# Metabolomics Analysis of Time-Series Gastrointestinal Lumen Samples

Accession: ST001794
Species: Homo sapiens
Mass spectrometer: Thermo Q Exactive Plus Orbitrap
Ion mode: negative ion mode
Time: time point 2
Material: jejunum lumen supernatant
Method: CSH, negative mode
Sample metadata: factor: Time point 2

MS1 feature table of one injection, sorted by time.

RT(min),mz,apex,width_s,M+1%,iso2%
6.33,304.2107,1.9e5,2,-,-
6.33,114.9346,6.2e4,9,-,-
6.34,135.0342,2.8e5,2,-,-
6.34,215.0806,6.4e4,3,-,-
6.34,142.0395,5.9e4,19,-,-
6.35,310.9011,1.5e5,14,-,-
6.35,158.9775,5.6e4,2,-,-
6.35,336.9086,1.2e5,3,-,-
6.36,628.5465,6.4e4,3,-,-
6.36,545.5376,2.5e5,4,-,-
6.36,642.5317,1.4e5,2,-,-
6.36,156.9794,1.1e5,11,-,-
6.37,212.0994,2.0e5,11,-,-
6.38,146.0232,1.1e5,4,-,-
6.38,440.9477,5.9e4,10,-,-
6.38,139.0055,4.0e5,7,-,-
6.38,213.1356,1.6e5,10,-,-
6.38,215.0669,7.0e4,8,-,-
6.38,548.5504,6.3e4,4,-,-
6.38,129.0905,5.5e4,5,-,-
6.39,135.0343,2.3e5,2,-,-
6.39,262.0200,2.0e5,16,-,-
6.40,199.1693,1.2e5,3,-,-
6.40,215.0807,7.9e4,4,-,-
6.42,118.9679,5.7e4,15,-,-
6.43,233.9229,1.4e5,4,-,-
6.43,418.9121,1.3e5,2,-,-
6.43,482.3314,1.3e5,2,-,-
6.43,212.0446,1.0e5,6,-,-
6.43,116.9709,1.6e5,7,-,-
6.43,374.8935,1.1e5,5,-,-
6.43,507.3736,5.8e4,18,-,-
6.43,215.0811,5.5e4,3,-,-
6.44,299.0052,1.7e5,2,-,-
6.44,412.9165,9.8e4,5,-,-
6.44,213.0154,5.4e4,11,-,-
6.45,211.2254,2.7e5,7,-,-
6.45,391.2721,5.9e4,16,-,-
6.45,236.9704,1.1e5,9,-,-
6.45,426.9808,1.1e5,3,-,-
